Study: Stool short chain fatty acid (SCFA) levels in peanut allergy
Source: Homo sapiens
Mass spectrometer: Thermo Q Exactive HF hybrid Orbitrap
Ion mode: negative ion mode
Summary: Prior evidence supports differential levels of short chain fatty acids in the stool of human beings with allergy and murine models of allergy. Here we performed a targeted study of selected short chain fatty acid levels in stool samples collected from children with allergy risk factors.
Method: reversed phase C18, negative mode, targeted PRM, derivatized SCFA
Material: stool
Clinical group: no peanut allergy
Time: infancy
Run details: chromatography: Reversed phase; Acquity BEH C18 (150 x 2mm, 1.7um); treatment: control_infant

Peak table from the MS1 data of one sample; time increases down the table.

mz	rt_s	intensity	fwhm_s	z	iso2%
187.9339	287	5.8e3	10	-	-
340.8863	287	4.4e3	6	-	-
344.8220	287	4.4e3	4	-	-
175.9680	287	6.8e3	40	-	-
276.9222	287	6.4e3	7	-	-
156.9867	287	5.9e3	4	-	-
218.9631	287	5.6e3	29	-	-
162.8383	287	4.2e3	3	-	-
241.9136	287	5.4e3	8	-	-
311.9346	287	5.1e3	13	-	-
181.9313	287	4.8e3	2	-	-
210.9621	287	4.5e3	3	-	-
214.8918	287	4.1e3	3	-	-
222.8989	288	5.4e3	5	-	-
174.9964	288	8.2e3	14	-	-
252.8835	288	7.3e3	14	-	-
464.8787	288	6.5e3	8	-	-
198.8943	288	4.5e3	3	-	-
211.0971	288	4.0e3	2	-	-
336.8909	288	5.8e3	7	-	-
402.8989	288	5.2e3	3	-	-
442.8944	288	5.1e3	5	-	-
401.9257	288	5.0e3	7	-	-
266.8729	288	4.9e3	3	-	-
215.9262	288	4.6e3	3	-	-
216.9282	288	4.0e3	2	-	-
372.9043	289	9.3e3	8	-	-
154.9456	289	5.3e3	4	-	-
382.8385	289	4.4e3	10	-	-
181.8969	289	4.0e3	2	-	-
327.8813	289	3.9e3	1	-	-
342.8434	289	4.4e3	5	-	-
242.8746	289	4.4e3	3	-	-
213.0223	289	4.4e3	4	-	-
363.8761	289	3.9e3	4	-	-
259.9338	289	1.5e4	93	-	-
316.8875	289	5.2e3	10	-	-
160.8412	289	4.8e3	3	-	-
181.9168	289	4.5e3	7	-	-
243.9262	289	4.3e3	2	-	-
150.9335	289	4.0e3	2	-	-
163.0392	289	5.4e3	3	-	-
317.9452	289	4.7e3	5	-	-
204.9019	289	4.3e3	5	-	-
249.9187	289	4.3e3	4	-	-
440.8902	289	4.2e3	7	-	-
237.1072	289	4.1e3	2	-	-
200.1287	289	4.0e3	11	-	-
224.0675	290	2.5e4	4	-	-
170.8325	290	4.6e3	2	-	-
338.0609	290	9.6e3	4	-	-
353.8572	290	8.9e3	6	-	-
244.9602	290	6.1e3	53	-	-
263.8895	290	6.0e3	16	-	-
307.8750	290	5.2e3	7	-	-
373.9054	290	4.6e3	6	-	-
344.8222	290	4.1e3	1	-	-
285.9269	290	6.6e3	36	-	-
319.8878	290	5.9e3	28	-	-
196.9464	290	1.7e4	34	-	-
268.0577	290	1.4e4	3	-	-
157.8715	290	1.1e4	8	-	-
309.0844	290	8.2e3	4	-	-
468.8970	290	6.4e3	5	-	-
339.1002	290	5.2e3	8	-	-
218.9700	290	4.9e3	3	-	-
198.8944	290	4.9e3	2	-	-
259.9097	290	4.6e3	3	-	-
265.9278	290	4.3e3	3	-	-
353.8573	291	5.5e3	2	-	-
255.9219	291	5.4e3	11	-	-
489.8712	291	4.9e3	5	-	-
227.0381	291	4.6e3	2	-	-
199.0971	291	4.6e3	4	-	-
379.8397	291	4.1e3	3	-	-
312.0841	291	4.0e3	2	-	-
248.8908	291	3.9e3	2	-	-
166.0137	291	7.7e3	10	-	-
364.1266	291	6.9e3	3	-	-
320.8644	291	6.1e3	8	-	-
255.8817	291	5.6e3	19	-	-
402.8990	291	5.0e3	2	-	-
383.8517	291	4.8e3	5	-	-
237.8878	291	4.6e3	2	-	-
417.1883	292	2.3e4	4	-	-
180.9229	292	7.1e3	15	-	-
316.8490	292	4.9e3	4	-	-
224.9129	292	6.1e3	9	-	-
333.0183	292	4.6e3	3	-	-
256.9207	292	4.1e3	4	-	-
162.9816	292	5.0e3	8	-	-
186.0013	292	4.5e3	4	-	-
211.9141	292	4.1e3	4	-	-
204.9365	292	4.0e3	2	-	-
433.8368	292	4.8e3	3	-	-
392.8697	292	4.5e3	3	-	-
255.9511	292	3.9e3	2	-	-
215.9261	293	4.6e3	2	-	-
154.9319	293	4.0e3	3	-	-
171.8312	293	5.8e3	15	-	-
159.0847	293	5.6e3	15	-	-
172.9818	293	5.1e3	4	-	-
191.9311	293	7.4e3	27	-	-
353.8561	293	5.6e3	2	-	-
173.1176	293	5.5e3	5	-	-
333.8387	293	5.4e3	9	-	-
266.8729	293	4.9e3	3	-	-
363.8761	293	4.5e3	6	-	-
156.9867	293	4.2e3	4	-	-
323.9094	293	4.0e3	2	-	-
342.0944	293	4.0e3	4	-	-
235.9904	294	1.5e4	6	-	-
340.8863	294	4.4e3	2	-	-
181.8969	294	3.9e3	5	-	-
390.8746	294	5.8e3	3	-	-
308.0525	294	4.6e3	2	-	-
163.0392	294	4.0e3	2	-	-
195.9241	294	4.1e3	3	-	-
445.8318	294	4.0e3	1	-	-
216.9091	295	5.7e3	17	-	-
327.8595	295	5.0e3	10	-	-
235.9622	295	4.9e3	7	-	-
247.8848	295	4.5e3	4	-	-
194.9267	295	4.4e3	9	-	-
311.9346	295	6.9e3	17	-	-
280.9194	295	5.4e3	10	-	-
474.1369	295	5.2e3	3	-	-
267.0464	295	5.0e3	20	-	-
159.9644	295	4.3e3	7	-	-
189.0295	295	4.3e3	2	-	-
215.9262	295	3.9e3	1	-	-
155.0453	295	3.9e3	6	-	-
235.8631	295	1.3e4	3	-	-
240.8707	295	4.7e3	12	-	-
179.0343	295	4.7e3	3	-	-
405.8766	295	4.4e3	8	-	-
320.8864	295	7.0e3	36	-	-
180.9228	295	6.6e3	4	-	-
184.8955	295	5.7e3	20	-	-
464.8788	295	5.0e3	13	-	-
383.8516	295	4.6e3	4	-	-
369.9220	295	4.2e3	6	-	-
393.8498	296	5.4e3	16	-	-
199.0971	296	4.6e3	13	-	-
164.0457	296	4.3e3	4	-	-
211.0972	296	4.1e3	7	-	-
198.8943	296	4.0e3	5	-	-
230.8998	296	5.6e3	20	-	-
174.0013	296	5.6e3	24	-	-
385.8680	296	4.5e3	3	-	-
160.8412	296	4.2e3	6	-	-
281.0893	296	7.1e3	4	-	-
389.8917	296	5.9e3	15	-	-
334.8807	296	5.4e3	7	-	-
257.0490	296	5.2e3	5	-	-
328.8946	296	5.1e3	19	-	-
236.8777	296	4.9e3	2	-	-
170.8325	296	4.8e3	12	-	-
299.8413	296	4.4e3	4	-	-
376.9039	296	3.9e3	5	-	-
392.8696	296	3.9e3	3	-	-
239.8966	296	3.9e3	3	-	-
239.1287	297	5.7e3	21	-	-
378.1422	297	1.0e4	3	-	-
226.8990	297	5.5e3	15	-	-
157.8716	297	9.8e3	6	-	-
322.9139	297	6.2e3	34	-	-
154.8976	297	5.8e3	31	-	-
329.9373	297	4.4e3	2	-	-
207.8775	297	7.8e3	8	-	-
365.8894	297	7.5e3	19	-	-
353.8566	297	5.8e3	9	-	-
227.9126	297	4.4e3	3	-	-
180.9227	298	6.3e3	2	-	-
295.1049	298	5.0e3	2	-	-
189.0295	298	4.3e3	6	-	-
489.8712	298	4.8e3	5	-	-
307.8750	298	4.5e3	5	-	-
261.9197	298	4.3e3	4	-	-
226.0695	298	3.9e3	3	-	-
171.0192	299	6.3e3	7	-	-
203.0557	299	6.2e3	3	-	-
276.9221	299	6.1e3	9	-	-
303.9377	299	5.5e3	17	-	-
157.0861	299	4.6e3	5	-	-
300.9194	299	4.2e3	6	-	-
204.8924	299	4.0e3	2	-	-
279.0736	299	1.5e4	3	-	-
240.1261	299	4.6e3	5	-	-
259.9097	299	4.3e3	4	-	-
157.8715	299	9.8e3	3	-	-
468.8970	299	5.4e3	2	-	-
255.8611	299	5.0e3	4	-	-
181.9168	299	4.7e3	11	-	-
162.9816	299	4.6e3	12	-	-
235.8611	300	1.5e4	12	-	-
254.1010	300	5.7e3	3	-	-
298.9402	300	5.7e3	10	-	-
242.8872	300	5.4e3	9	-	-
173.1176	300	5.1e3	3	-	-
248.8908	300	4.2e3	4	-	-
187.8937	300	4.1e3	3	-	-
324.9427	300	4.0e3	4	-	-
169.0498	300	5.9e3	41	-	-
445.8318	300	4.4e3	4	-	-
289.8856	300	4.2e3	4	-	-
372.9044	300	7.6e3	1	-	-
244.9477	300	6.2e3	25	-	-
316.8489	300	5.3e3	5	-	-
373.9056	300	4.5e3	4	-	-
156.9867	300	3.9e3	5	-	-
296.8904	301	5.2e3	10	-	-
231.8631	301	4.7e3	9	-	-
340.8863	301	3.9e3	5	-	-
276.9221	301	5.3e3	12	-	-
316.8874	301	5.0e3	2	-	-
244.8880	301	5.4e3	18	-	-
376.9039	301	4.3e3	2	-	-
235.9622	301	4.1e3	6	-	-
160.9146	301	4.1e3	14	-	-
246.9363	301	7.2e3	49	-	-
176.9223	301	6.8e3	63	-	-
286.9699	301	5.1e3	14	-	-
249.9420	301	4.2e3	4	-	-
263.8895	302	5.6e3	10	-	-
204.9662	302	5.0e3	4	-	-
204.8924	302	5.0e3	2	-	-
299.8413	302	4.3e3	2	-	-
235.9904	302	1.3e4	6	-	-
207.9841	302	6.9e3	5	-	-
290.8987	302	4.9e3	7	-	-
385.8680	302	4.3e3	7	-	-
195.9065	302	4.1e3	8	-	-
174.9964	302	7.6e3	6	-	-
249.0299	302	4.4e3	4	-	-
154.9319	302	3.9e3	1	-	-
198.8849	303	6.5e3	9	-	-
186.0013	303	4.4e3	5	-	-
157.8713	303	8.5e3	4	-	-
210.9495	303	4.2e3	8	-	-
213.0223	303	4.6e3	15	-	-
361.1087	303	4.6e3	3	-	-
257.0490	303	4.7e3	6	-	-
428.0926	304	5.9e3	4	-	-
489.8712	304	5.0e3	7	-	-
184.8966	304	4.1e3	3	-	-
206.0568	304	5.5e3	8	-	-
484.2053	304	5.2e3	5	-	-
299.8413	304	4.3e3	3	-	-
342.0944	304	7.9e3	4	-	-
338.1473	304	6.7e3	3	-	-
181.9168	304	4.8e3	6	-	-
215.9262	304	4.1e3	10	-	-
249.9187	304	4.1e3	7	-	-
307.8750	304	4.0e3	3	-	-
360.1052	304	2.2e4	5	-	-
174.9141	304	8.3e3	12	-	-
180.9228	304	7.3e3	7	-	-
401.9256	304	6.0e3	15	-	-
329.9373	304	3.9e3	2	-	-
248.9093	305	5.5e3	16	-	-
211.0972	305	4.4e3	4	-	-
402.1034	305	8.1e3	3	-	-
327.9213	305	6.3e3	33	-	-
333.8388	305	4.9e3	6	-	-
164.0457	305	4.6e3	5	-	-
157.8715	305	8.4e3	2	-	-
159.8859	305	4.3e3	7	-	-
163.0392	305	4.2e3	7	-	-
448.1089	306	8.9e3	3	-	-
218.9700	306	6.0e3	16	-	-
389.8916	306	5.5e3	6	-	-
225.0617	306	4.8e3	9	-	-
161.0448	306	4.2e3	3	-	-
316.8875	306	5.0e3	6	-	-
196.9433	306	4.9e3	2	-	-
208.9605	306	4.1e3	3	-	-
207.9839	306	7.0e3	26	-	-
224.9129	306	5.3e3	13	-	-
363.8760	306	4.0e3	2	-	-
235.9902	307	1.4e4	7	-	-
157.8708	307	9.6e3	3	-	-
400.9095	307	9.1e3	9	-	-
174.9963	307	8.3e3	18	-	-
440.8899	307	5.2e3	12	-	-
180.9227	307	5.1e3	2	-	-
159.8685	307	5.0e3	9	-	-
187.9338	307	5.8e3	17	-	-
237.8878	307	4.0e3	3	-	-
231.8711	307	5.3e3	17	-	-
405.8764	307	4.3e3	2	-	-
156.9867	307	4.3e3	4	-	-
438.8740	307	4.0e3	3	-	-
322.1522	308	1.2e4	3	-	-
180.9290	308	6.9e3	9	-	-
168.9231	308	4.7e3	2	-	-
207.0118	308	4.3e3	2	-	-
344.8221	308	3.9e3	2	-	-
327.8595	308	4.5e3	6	-	-
442.8943	308	6.6e3	19	-	-
436.8774	308	4.4e3	4	-	-
244.8881	308	4.1e3	6	-	-
230.7661	309	2.5e4	10	-	-
234.7614	309	2.2e4	9	-	-
236.7588	309	8.5e3	4	-	-
180.9227	309	7.3e3	6	-	-
180.8123	309	4.9e3	3	-	-
208.9732	309	4.6e3	7	-	-
290.8988	309	5.9e3	5	-	-
211.9077	309	4.0e3	1	-	-
157.8714	309	1.0e4	4	-	-
308.1366	309	6.1e3	3	-	-
231.8631	309	4.8e3	10	-	-
221.8002	309	3.9e3	2	-	-
175.1160	310	1.5e4	3	-	-
226.9005	310	6.0e3	15	-	-
289.8903	310	5.0e3	2	-	-
468.8971	310	4.7e3	9	-	-
222.9834	310	6.2e3	9	-	-
234.0521	310	5.3e3	4	-	-
180.9302	310	4.6e3	1	-	-
437.9858	311	1.4e4	4	-	-
400.9488	311	1.3e4	4	-	-
172.9364	311	7.3e3	33	-	-
394.0503	311	6.5e3	3	-	-
447.0354	311	6.3e3	3	-	-
416.0439	311	1.9e4	3	-	-
465.9599	311	1.8e4	4	-	-
364.9724	311	1.6e4	5	-	-
261.9494	311	1.4e4	2	-	-
373.0043	311	1.3e4	4	-	-
383.0079	311	1.0e4	4	-	-
385.9390	311	7.5e3	5	-	-
406.0142	311	5.8e3	2	-	-
367.0429	311	2.7e4	4	-	-
457.0125	311	2.1e4	4	-	-
369.9982	311	2.0e4	4	-	-
406.0060	311	2.0e4	4	-	-
432.9914	311	1.7e4	4	-	-
440.0561	311	1.5e4	3	-	-
404.0067	311	1.4e4	4	-	-
363.9785	311	1.2e4	4	-	-
454.0253	311	1.1e4	4	-	-
477.0652	311	9.2e3	4	-	-
363.9648	311	8.9e3	7	-	-
415.1238	311	8.0e3	2	-	-
462.0279	311	7.6e3	3	-	-
300.0676	311	7.2e3	7	-	-
249.0301	311	6.6e3	21	-	-
400.0501	311	6.4e3	1	-	-
270.0732	311	6.2e3	3	-	-
327.0719	311	5.4e3	3	-	-
194.9881	311	5.4e3	5	-	-
332.0634	311	2.5e4	4	-	-
391.0222	311	2.3e4	3	-	-
375.0926	311	1.7e4	3	-	-
363.0038	311	1.7e4	4	-	-
451.0251	311	1.3e4	3	-	-
417.0171	311	1.2e4	4	-	-
402.9965	311	1.2e4	4	-	-
454.0069	311	1.1e4	4	-	-
380.0063	311	8.7e3	4	-	-
378.9961	311	8.3e3	4	-	-
434.9868	311	6.7e3	3	-	-
222.8989	311	6.0e3	21	-	-
179.0343	311	6.0e3	3	-	-
443.0800	311	4.6e3	1	-	-
227.9816	312	2.1e4	6	-	-
457.9839	312	2.1e4	4	-	-
347.0402	312	1.8e4	4	-	-
430.9911	312	1.5e4	4	-	-
249.0995	312	1.3e4	4	-	-
399.9695	312	1.3e4	4	-	-
429.0431	312	1.2e4	2	-	-
369.0399	312	1.1e4	4	-	-
438.9932	312	9.9e3	3	-	-
371.9965	312	9.8e3	4	-	-
157.8714	312	9.7e3	3	-	-
247.0837	312	8.2e3	4	-	-
459.0096	312	8.2e3	3	-	-
473.9933	312	8.1e3	4	-	-
413.9577	312	6.6e3	2	-	-
248.8917	312	6.1e3	3	-	-
198.0788	312	5.5e3	2	-	-
483.0150	312	4.9e3	3	-	-
492.9787	312	4.8e3	3	-	-
476.9919	312	2.2e4	4	-	-
154.9729	312	2.0e4	5	-	-
451.0158	312	1.4e4	4	-	-
415.0277	312	1.1e4	4	-	-
445.0468	312	1.1e4	4	-	-
278.9215	312	9.2e3	18	-	-
424.9917	312	7.8e3	3	-	-
419.0142	312	7.6e3	2	-	-
450.9955	312	7.3e3	4	-	-
354.9754	312	7.1e3	4	-	-
182.9209	312	7.0e3	10	-	-
484.0312	312	6.8e3	2	-	-
467.9570	312	6.3e3	5	-	-
353.0483	312	6.0e3	2	-	-
